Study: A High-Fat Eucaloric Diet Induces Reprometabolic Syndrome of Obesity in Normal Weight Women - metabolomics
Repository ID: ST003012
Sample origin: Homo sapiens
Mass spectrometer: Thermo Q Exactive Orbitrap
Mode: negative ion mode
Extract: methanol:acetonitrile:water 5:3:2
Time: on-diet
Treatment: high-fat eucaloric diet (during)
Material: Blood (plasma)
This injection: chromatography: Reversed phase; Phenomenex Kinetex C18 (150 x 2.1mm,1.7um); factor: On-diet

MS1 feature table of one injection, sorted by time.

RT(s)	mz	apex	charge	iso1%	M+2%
105	140.034	3.3e4	-	-	-
105	155.107	3.1e4	-	-	-
105	147.030	3.0e4	-	-	-
106	171.102	4.0e5	-	-	-
106	145.097	3.8e5	-	-	-
106	121.040	2.4e5	-	-	-
106	241.145	2.4e5	-	-	-
106	152.977	2.4e5	-	-	-
106	108.019	2.0e5	-	-	-
106	405.120	1.8e5	-	-	-
106	137.035	1.7e5	-	-	-
106	218.950	1.7e5	-	-	-
106	240.945	1.6e5	-	-	-
106	174.954	1.6e5	-	-	-
106	131.081	1.6e5	-	-	-
106	152.046	1.4e5	-	-	-
106	119.024	1.3e5	-	-	-
106	156.954	1.1e5	-	-	-
106	166.061	1.1e5	-	-	-
106	123.019	1.1e5	-	-	-
106	210.913	1.0e5	-	-	-
106	206.929	1.0e5	-	-	-
106	190.954	1.0e5	-	-	-
106	211.134	1.0e5	-	-	-
106	241.092	9.8e4	-	-	-
106	132.922	8.4e4	-	-	-
106	234.976	8.0e4	-	-	-
106	150.030	7.9e4	-	-	-
106	235.974	7.8e4	-	-	-
106	230.955	7.4e4	-	-	-
106	201.113	7.2e4	-	-	-
106	204.913	7.1e4	-	-	-
106	155.045	6.9e4	-	-	-
106	313.120	6.8e4	-	-	-
106	232.925	6.6e4	-	-	-
106	239.129	6.1e4	-	-	-
106	137.046	6.0e4	-	-	-
106	206.944	5.5e4	-	-	-
106	175.024	5.4e4	-	-	-
106	255.160	5.3e4	-	-	-
106	221.958	4.7e4	-	-	-
106	192.077	4.7e4	-	-	-
106	243.909	4.4e4	-	-	-
106	209.118	4.3e4	-	-	-
106	235.065	4.2e4	-	-	-
106	216.919	4.2e4	-	-	-
106	257.925	4.2e4	-	-	-
106	253.145	4.1e4	-	-	-
106	153.066	3.9e4	-	-	-
106	214.939	3.9e4	-	-	-
106	283.156	3.8e4	-	-	-
106	153.030	3.7e4	-	-	-
106	142.061	3.5e4	-	-	-
106	232.966	3.5e4	-	-	-
106	162.030	3.2e4	-	-	-
106	207.942	2.9e4	-	-	-
106	250.906	2.8e4	-	-	-
106	89.023	3.6e5	-	-	-
106	171.048	2.4e5	1	20	24
106	163.076	1.8e5	-	-	-
106	141.127	1.5e5	-	-	-
106	149.046	1.4e5	-	-	-
106	164.046	1.3e5	-	-	-
106	116.024	1.2e5	-	-	-
106	139.050	1.2e5	-	-	-
106	98.035	1.2e5	-	-	-
106	104.024	9.5e4	-	-	-
106	263.129	9.4e4	-	-	-
106	110.023	9.1e4	-	-	-
106	133.040	9.1e4	-	-	-
106	65.997	8.3e4	-	-	-
106	161.046	8.1e4	-	-	-
106	120.019	5.7e4	-	-	-
106	84.019	5.6e4	-	-	-
106	168.077	5.6e4	-	-	-
106	113.071	5.5e4	-	-	-
106	195.086	5.4e4	-	-	-
106	90.008	4.8e4	-	-	-
106	94.040	4.4e4	-	-	-
106	117.019	4.3e4	-	-	-
106	168.041	4.1e4	-	-	-
106	117.066	4.1e4	-	-	-
106	176.046	3.7e4	-	-	-
106	177.041	3.5e4	-	-	-
106	94.003	3.1e4	-	-	-
106	148.051	3.9e5	1	8	-
106	280.622	2.2e5	-	-	-
106	261.153	1.1e5	-	-	-
106	178.062	1.0e5	-	-	-
106	237.062	9.1e4	-	-	-
106	160.051	8.6e4	-	-	-
106	81.044	7.7e4	-	-	-
106	112.050	6.9e4	-	-	-
106	151.062	6.1e4	-	-	-
106	152.938	5.8e4	-	-	-
106	272.884	5.6e4	-	-	-
106	205.073	5.6e4	-	-	-
106	126.055	5.0e4	-	-	-
106	180.077	4.4e4	-	-	-
106	66.008	3.8e4	-	-	-
107	298.943	4.2e5	-	-	-
107	141.091	2.6e5	-	-	-
107	464.302	1.5e5	-	-	-
107	253.057	1.1e5	-	-	-
107	240.161	9.3e4	-	-	-
107	319.194	8.9e4	-	-	-
107	254.961	8.6e4	-	-	-
107	343.995	8.3e4	-	-	-
107	79.029	6.1e4	-	-	-
107	216.089	5.8e4	-	-	-
107	183.138	5.3e4	-	-	-
107	197.118	4.5e4	-	-	-
107	204.970	4.3e4	-	-	-
107	133.059	4.2e4	-	-	-
107	124.039	4.1e4	-	-	-
107	184.062	4.0e4	-	-	-
107	181.072	3.5e4	-	-	-
107	269.080	4.1e5	1	14	-
107	173.060	3.9e5	-	-	-
107	199.134	3.3e5	-	-	-
107	175.076	3.1e5	1	17	-
107	313.070	2.8e5	-	-	-
107	244.908	2.8e5	-	-	-
107	347.057	2.7e5	-	-	-
107	246.905	2.5e5	-	-	-
107	155.143	2.2e5	-	-	-
107	337.068	2.0e5	-	-	-
107	184.052	1.9e5	-	-	-
107	202.063	1.9e5	-	-	-
107	481.164	1.6e5	-	-	-
107	329.013	1.5e5	-	-	-
107	365.062	1.5e5	-	-	-
107	275.169	1.5e5	-	-	-
107	275.093	1.4e5	-	-	-
107	327.064	1.4e5	-	-	-
107	186.055	1.4e5	-	-	-
107	199.076	1.2e5	-	-	-
107	201.092	1.1e5	-	-	-
107	217.087	9.6e4	-	-	-
107	283.192	9.5e4	-	-	-
107	235.046	9.3e4	-	-	-
107	251.096	8.9e4	-	-	-
107	257.176	8.9e4	-	-	-
107	379.078	7.5e4	-	-	-
107	157.065	7.0e4	-	-	-
107	381.036	6.8e4	-	-	-
107	363.031	6.7e4	-	-	-
107	159.113	6.5e4	-	-	-
107	299.063	6.2e4	-	-	-
107	369.005	5.9e4	-	-	-
107	512.270	5.6e4	-	-	-
107	215.071	5.3e4	-	-	-
107	163.062	2.7e5	-	-	-
107	116.923	7.8e4	-	-	-
107	192.082	5.5e4	-	-	-
107	198.965	4.6e4	-	-	-
107	200.103	4.1e4	-	-	-
107	119.060	3.7e4	-	-	-
108	176.983	3.4e5	-	-	-
108	154.946	2.4e5	-	-	-
108	167.019	1.8e5	-	-	-
108	369.175	1.4e5	-	-	-
108	125.071	1.1e5	-	-	-
108	134.071	8.3e4	-	-	-
108	163.967	8.3e4	-	-	-
108	232.979	7.7e4	-	-	-
108	202.073	7.3e4	-	-	-
108	172.062	5.8e4	-	-	-
108	190.073	5.3e4	-	-	-
108	191.093	4.6e4	-	-	-
108	174.067	4.5e4	-	-	-
108	194.876	4.2e4	-	-	-
108	137.071	3.9e4	-	-	-
108	173.962	3.5e4	-	-	-
108	96.983	3.5e4	-	-	-
108	227.041	3.3e5	-	-	-
108	76.969	3.3e5	-	-	-
108	213.149	2.2e5	-	-	-
108	95.979	2.1e5	-	-	-
108	100.984	1.8e5	-	-	-
108	159.084	1.7e5	-	-	-
108	148.039	1.7e5	-	-	-
108	215.165	1.6e5	-	-	-
108	282.208	1.6e5	-	-	-
108	362.970	1.6e5	-	-	-
108	194.940	1.5e5	-	-	-
108	213.025	1.3e5	-	-	-
108	289.185	1.1e5	-	-	-
108	85.028	1.0e5	-	-	-
108	206.897	8.1e4	-	-	-
108	116.961	8.1e4	-	-	-
108	318.980	8.1e4	-	-	-
108	347.226	7.2e4	-	-	-
108	294.620	6.1e4	-	-	-
108	178.902	5.9e4	-	-	-
108	255.073	5.8e4	-	-	-
108	266.117	5.2e4	-	-	-
108	219.088	4.9e4	-	-	-
108	150.961	4.8e4	-	-	-
108	533.240	4.1e4	-	-	-
108	235.101	2.5e5	-	-	-
108	101.023	1.9e5	-	-	-
108	173.957	1.7e5	-	-	-
108	227.165	1.5e5	-	-	-
108	138.909	1.4e5	-	-	-
108	96.976	1.3e5	-	-	-
108	183.175	1.3e5	-	-	-
108	221.085	1.3e5	-	-	-
108	156.920	1.2e5	-	-	-
108	507.224	1.1e5	-	-	-
108	253.108	1.1e5	-	-	-
108	269.132	7.7e4	-	-	-
108	249.153	5.9e4	-	-	-
108	211.170	5.7e4	-	-	-
108	197.154	5.5e4	-	-	-
109	201.149	4.4e5	1	12	-
109	469.173	3.5e5	1	28	-
109	157.068	3.5e5	-	-	-
109	448.308	3.2e5	1	33	-
109	447.135	2.3e5	-	-	-
109	229.181	1.2e5	-	-	-
109	303.200	8.6e4	-	-	-
109	412.967	1.4e5	-	-	-
109	159.047	4.1e4	-	-	-
109	171.138	4.1e5	-	-	-
109	87.044	1.9e5	-	-	-
109	197.191	1.0e5	-	-	-
109	217.062	9.1e4	-	-	-
109	158.118	8.7e4	-	-	-
109	108.044	4.8e4	-	-	-
110	87.007	3.0e5	-	-	-
110	93.000	1.6e5	-	-	-
110	481.281	1.1e5	-	-	-
110	535.255	6.2e4	-	-	-
110	348.001	5.5e4	-	-	-
110	123.979	5.0e4	-	-	-
110	239.201	4.6e4	-	-	-
110	219.106	3.9e4	-	-	-
110	177.095	2.7e5	-	-	-
110	241.057	1.5e5	-	-	-
110	241.181	1.4e5	-	-	-
110	118.917	1.4e5	-	-	-
110	161.063	1.1e5	-	-	-
110	355.029	9.2e4	-	-	-
110	211.206	6.4e4	-	-	-
110	328.163	6.3e4	-	-	-
110	632.173	5.1e4	-	-	-
110	256.847	4.8e4	-	-	-
110	285.208	3.3e4	-	-	-
110	135.970	3.1e5	-	-	-
110	353.032	2.2e5	-	-	-
110	195.905	2.1e5	-	-	-
110	237.116	1.9e5	-	-	-
110	184.915	1.6e5	-	-	-
110	116.924	1.4e5	-	-	-
110	143.070	1.3e5	-	-	-
110	434.991	1.3e5	-	-	-
110	389.069	1.1e5	-	-	-
110	243.197	1.1e5	-	-	-
110	114.935	9.4e4	-	-	-
110	378.996	7.8e4	-	-	-
110	117.054	7.7e4	-	-	-
110	158.071	5.6e4	-	-	-
110	141.055	5.4e4	-	-	-
110	193.090	5.0e4	-	-	-
110	287.063	5.0e4	-	-	-
110	317.216	4.8e4	-	-	-
110	125.023	3.8e4	-	-	-
111	223.101	3.7e5	-	-	-
111	115.039	2.9e5	-	-	-
111	180.972	2.2e5	-	-	-
111	91.002	2.0e5	-	-	-
111	323.039	1.9e5	-	-	-
111	301.049	1.7e5	-	-	-
111	116.932	1.4e5	-	-	-
111	380.051	1.4e5	-	-	-
111	100.003	1.1e5	-	-	-
111	378.077	1.1e5	-	-	-
111	347.047	1.0e5	-	-	-
111	155.082	1.0e5	-	-	-
111	262.059	9.3e4	-	-	-
111	435.020	8.9e4	-	-	-
111	337.055	8.5e4	-	-	-
111	255.196	8.2e4	-	-	-
111	115.006	8.0e4	-	-	-
111	297.037	7.8e4	-	-	-
111	190.050	6.6e4	-	-	-
111	99.007	6.5e4	-	-	-
111	263.056	6.0e4	-	-	-
111	125.054	5.4e4	-	-	-
111	136.039	5.2e4	-	-	-
111	116.971	4.1e4	-	-	-
111	117.045	3.9e4	-	-	-
111	163.079	1.6e5	-	-	-
111	291.109	1.4e5	-	-	-
111	225.223	8.3e4	-	-	-
111	203.056	7.4e4	-	-	-
111	141.985	6.0e4	-	-	-
111	149.060	6.0e4	-	-	-
111	196.946	5.9e4	-	-	-
111	92.973	4.4e4	-	-	-
111	72.008	2.4e5	-	-	-
111	277.034	1.2e5	-	-	-
111	108.005	5.0e4	-	-	-
112	128.034	2.3e5	-	-	-
112	375.053	2.2e5	-	-	-
112	71.012	2.1e5	-	-	-
112	194.988	1.9e5	-	-	-
112	329.047	1.6e5	-	-	-
112	162.019	1.3e5	-	-	-
112	209.085	9.8e4	-	-	-
112	322.082	9.1e4	-	-	-
112	329.234	9.0e4	-	-	-
112	423.028	9.0e4	-	-	-
112	302.042	8.5e4	-	-	-
112	379.073	6.6e4	-	-	-
112	116.961	4.9e4	-	-	-
112	310.164	4.2e4	-	-	-
112	359.011	3.6e5	-	-	-
112	321.027	3.0e5	-	-	-
112	297.135	2.9e5	-	-	-
112	367.087	2.7e5	-	-	-
112	343.140	2.2e5	-	-	-
112	222.071	1.9e5	-	-	-
112	436.989	1.6e5	-	-	-
112	383.007	1.5e5	-	-	-
112	357.156	1.5e5	-	-	-
112	116.923	1.4e5	-	-	-
112	243.072	1.4e5	-	-	-
112	482.262	1.1e5	-	-	-
112	416.981	1.0e5	-	-	-
112	223.046	1.0e5	-	-	-
112	397.022	9.1e4	-	-	-
112	257.212	8.9e4	-	-	-
112	156.998	8.6e4	-	-	-
112	445.010	8.5e4	-	-	-
112	268.113	8.5e4	-	-	-
112	389.015	7.9e4	-	-	-
112	105.018	7.7e4	-	-	-
112	198.931	7.2e4	-	-	-
112	74.989	6.8e4	-	-	-
112	67.029	6.6e4	-	-	-
112	383.061	6.6e4	-	-	-
112	137.023	6.2e4	-	-	-
112	361.009	5.6e4	-	-	-
112	288.084	3.0e5	1	26	-
112	76.967	2.1e5	-	-	-
112	118.931	2.1e5	-	-	-
112	174.055	1.1e5	-	-	-
112	279.049	9.3e4	-	-	-
112	426.999	8.8e4	-	-	-
112	369.045	7.4e4	-	-	-
112	522.120	6.9e4	-	-	-
112	309.153	6.9e4	-	-	-
112	272.884	6.1e4	-	-	-
113	281.089	3.3e5	-	-	-
113	101.059	2.7e5	-	-	-
113	222.066	2.4e5	-	-	-
113	215.165	2.2e5	-	-	-
113	219.041	1.0e5	-	-	-
113	118.029	7.1e4	-	-	-
113	563.075	6.7e4	-	-	-
113	122.024	5.8e4	-	-	-
113	131.070	5.8e4	-	-	-
113	111.044	5.8e4	-	-	-
113	381.048	3.0e5	-	-	-
113	425.131	2.7e5	1	26	-
113	505.233	2.5e5	-	-	-
113	353.071	2.0e5	-	-	-
113	505.105	1.4e5	-	-	-
113	537.238	1.3e5	-	-	-
113	269.212	1.2e5	-	-	-
113	278.051	9.8e4	-	-	-
113	263.132	9.7e4	-	-	-
113	397.076	7.3e4	-	-	-
113	361.063	7.2e4	-	-	-
113	66.643	6.4e4	-	-	-
113	197.191	5.9e4	-	-	-
113	132.899	5.1e4	-	-	-
113	276.054	3.0e5	-	-	-
113	152.967	2.9e5	-	-	-
113	357.014	2.6e5	-	-	-
113	134.957	2.3e5	-	-	-
113	223.064	1.8e5	-	-	-
113	521.119	1.8e5	-	-	-
113	71.271	1.5e5	-	-	-
113	381.103	1.5e5	-	-	-
113	74.775	1.4e5	-	-	-
113	243.078	1.1e5	-	-	-
113	113.059	9.4e4	-	-	-
113	167.107	9.2e4	-	-	-
113	794.433	9.2e4	-	-	-
113	282.084	9.1e4	-	-	-
113	489.147	8.6e4	-	-	-
113	269.070	7.6e4	-	-	-
113	289.077	6.7e4	-	-	-
113	196.901	6.6e4	-	-	-
113	383.193	6.5e4	-	-	-
113	303.092	6.0e4	-	-	-
113	734.413	5.9e4	-	-	-
